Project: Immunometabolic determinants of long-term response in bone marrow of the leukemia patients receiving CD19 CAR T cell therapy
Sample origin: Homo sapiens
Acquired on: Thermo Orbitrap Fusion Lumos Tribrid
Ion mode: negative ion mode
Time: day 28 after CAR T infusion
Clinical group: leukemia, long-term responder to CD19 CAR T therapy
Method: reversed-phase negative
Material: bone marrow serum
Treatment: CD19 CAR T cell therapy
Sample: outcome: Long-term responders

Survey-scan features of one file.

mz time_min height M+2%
549.0379 12.65 6.4e5 -
378.9827 12.65 5.6e5 -
462.9843 12.65 4.7e5 -
330.9820 12.65 4.4e5 -
641.0459 12.65 4.3e5 -
216.9895 12.65 4.0e5 -
517.0310 12.66 9.3e5 -
557.0252 12.66 9.3e5 -
457.0116 12.66 9.2e5 -
444.9935 12.66 8.9e5 -
400.9867 12.66 8.1e5 -
394.9772 12.66 5.2e5 -
370.9779 12.66 5.1e5 -
637.0342 12.66 4.5e5 -
571.0415 12.66 4.3e5 -
402.9841 12.69 8.4e5 -
615.0460 12.69 6.9e5 -
620.9999 12.69 4.6e5 -
566.9902 12.69 4.3e5 -
224.9964 12.69 3.5e5 -
415.0022 12.70 1.2e6 -
447.0088 12.70 1.1e6 -
477.0179 12.70 1.0e6 -
583.0400 12.70 1.0e6 -
396.9923 12.70 1.0e6 -
404.9986 12.70 9.4e5 -
420.9928 12.70 9.1e5 -
425.0052 12.70 8.7e5 -
372.9913 12.70 8.5e5 -
426.9835 12.70 7.8e5 -
371.1897 12.70 7.7e5 -
681.0389 12.70 7.0e5 -
707.0167 12.70 5.7e5 -
298.1565 12.70 5.7e5 -
414.9841 12.70 5.4e5 -
663.0111 12.70 5.3e5 -
454.9774 12.70 4.9e5 -
627.0079 12.70 4.8e5 -
673.0149 12.70 4.5e5 -
428.9808 12.70 4.5e5 -
506.0146 12.70 4.3e5 -
320.9791 12.70 3.4e5 -
675.0096 12.70 3.3e5 -
525.0186 12.71 1.2e6 -
311.1689 12.71 1.1e6 -
475.0023 12.71 1.1e6 -
432.9929 12.71 1.1e6 -
478.9964 12.71 1.1e6 -
464.9993 12.71 1.1e6 -
476.9998 12.71 1.0e6 -
639.0292 12.71 9.4e5 -
511.0214 12.71 9.2e5 -
410.9898 12.71 8.1e5 -
134.8946 12.71 5.9e5 -
577.4838 12.71 5.8e5 -
364.9855 12.71 5.7e5 -
621.0391 12.71 5.5e5 -
162.9988 12.71 5.3e5 -
625.0505 12.71 4.8e5 -
581.0448 12.71 4.6e5 -
741.0394 12.71 4.3e5 -
600.9932 12.71 4.1e5 -
464.9808 12.71 4.1e5 -
534.9842 12.71 3.9e5 -
399.2212 12.71 3.8e5 -
164.9968 12.72 3.9e5 -
595.4951 12.73 1.1e6 -
316.9857 12.75 6.2e5 -
253.0103 12.75 3.2e5 -
647.0514 12.76 5.4e5 -
593.0259 12.76 5.2e5 -
573.0381 12.76 4.4e5 -
531.0467 12.76 3.9e5 -
431.0333 12.76 3.4e5 -
519.0089 12.77 7.7e5 -
609.0392 12.77 6.1e5 -
398.9369 12.78 6.9e5 -
309.1743 12.79 7.1e5 -
128.9968 12.79 4.4e5 -
489.0374 12.79 3.5e5 -
517.0116 12.80 1.1e6 -
509.0243 12.80 9.5e5 -
675.0461 12.80 6.9e5 -
412.9869 12.80 6.7e5 -
533.0247 12.80 5.8e5 -
233.0042 12.80 5.8e5 -
610.9966 12.80 5.2e5 -
703.0410 12.80 4.6e5 -
545.0056 12.81 1.1e6 -
446.9903 12.81 8.3e5 -
581.0252 12.81 6.9e5 -
655.0247 12.81 6.6e5 -
484.9873 12.82 8.3e5 -
489.0182 12.82 7.9e5 -
591.0289 12.82 6.7e5 -
521.0248 12.82 6.6e5 -
697.0458 12.82 4.8e5 -
675.0098 12.82 4.8e5 -
205.0093 12.82 4.6e5 -
503.0338 12.82 3.3e5 -
479.0151 12.83 1.0e6 -
469.0115 12.83 8.3e5 -
693.0365 12.83 8.1e5 -
558.4611 12.83 6.5e5 -
236.9793 12.83 4.6e5 -
343.0200 12.83 4.2e5 -
192.9894 12.84 7.7e5 -
659.0370 12.84 6.7e5 -
512.9992 12.85 1.1e6 -
573.0198 12.85 9.3e5 -
645.0203 12.85 9.3e5 -
600.9937 12.85 6.9e5 -
422.9898 12.85 6.8e5 -
671.0358 12.85 6.5e5 -
687.0313 12.85 6.1e5 -
256.9853 12.85 5.6e5 -
569.0049 12.85 5.6e5 -
721.0325 12.85 5.5e5 -
743.0319 12.85 5.3e5 -
737.0291 12.85 4.8e5 -
637.0349 12.85 4.6e5 -
130.9925 12.86 1.1e6 -
527.0150 12.86 1.1e6 -
541.0131 12.86 1.1e6 -
480.9929 12.86 1.1e6 -
575.0158 12.86 1.1e6 -
657.0194 12.86 1.0e6 -
617.0257 12.86 1.0e6 -
607.0228 12.86 9.2e5 -
442.9962 12.86 9.1e5 -
250.9948 12.86 8.7e5 -
559.0032 12.86 8.7e5 -
709.0336 12.86 8.6e5 -
454.9960 12.86 8.4e5 -
482.9900 12.86 7.4e5 -
506.9901 12.86 7.4e5 -
392.9803 12.86 7.1e5 -
623.0170 12.86 7.0e5 -
268.9852 12.86 7.0e5 -
450.9839 12.86 6.1e5 -
228.9902 12.86 6.1e5 -
472.9867 12.86 6.0e5 -
641.0258 12.86 5.9e5 -
731.0342 12.86 5.9e5 -
552.9929 12.86 5.8e5 -
715.0361 12.86 5.0e5 -
534.9841 12.86 4.8e5 -
173.0031 12.86 3.9e5 -
581.0065 12.87 1.2e6 -
430.9960 12.87 1.1e6 -
661.0307 12.87 1.1e6 -
424.9870 12.87 1.0e6 -
603.0099 12.87 1.0e6 -
509.0063 12.87 1.0e6 -
577.0322 12.87 9.6e5 -
547.0028 12.87 9.1e5 -
539.0158 12.87 8.6e5 -
625.0132 12.87 8.3e5 -
487.0023 12.87 8.2e5 -
677.0271 12.87 7.8e5 -
711.0271 12.87 7.8e5 -
448.9869 12.87 7.7e5 -
501.0183 12.87 7.6e5 -
683.0327 12.87 7.5e5 -
561.0187 12.87 7.5e5 -
589.0322 12.87 7.4e5 -
543.0283 12.87 7.3e5 -
504.9931 12.87 6.6e5 -
707.0162 12.87 6.2e5 -
605.0271 12.87 5.9e5 -
498.9836 12.87 5.8e5 -
390.9825 12.87 5.5e5 -
691.0431 12.87 5.4e5 -
679.0215 12.88 1.2e6 -
516.9935 12.88 1.1e6 -
226.9947 12.88 1.1e6 -
635.0163 12.88 1.1e6 -
627.0298 12.88 1.0e6 -
507.0088 12.88 9.5e5 -
535.0022 12.88 9.4e5 -
559.0214 12.88 8.8e5 -
643.0407 12.88 8.7e5 -
577.0119 12.88 8.4e5 -
524.9997 12.88 8.2e5 -
631.0035 12.88 7.8e5 -
579.0089 12.88 7.3e5 -
665.0419 12.88 7.1e5 -
667.0230 12.88 6.9e5 -
621.0002 12.88 6.2e5 -
279.1633 12.88 6.1e5 -
162.9824 12.88 5.9e5 -
551.0156 12.88 5.8e5 -
598.9969 12.88 5.8e5 -
452.9811 12.88 5.6e5 -
705.0224 12.88 5.4e5 -
520.9863 12.88 5.4e5 -
568.9862 12.88 5.0e5 -
328.9856 12.88 4.8e5 -
258.9815 12.88 3.4e5 -
529.0120 12.89 1.2e6 -
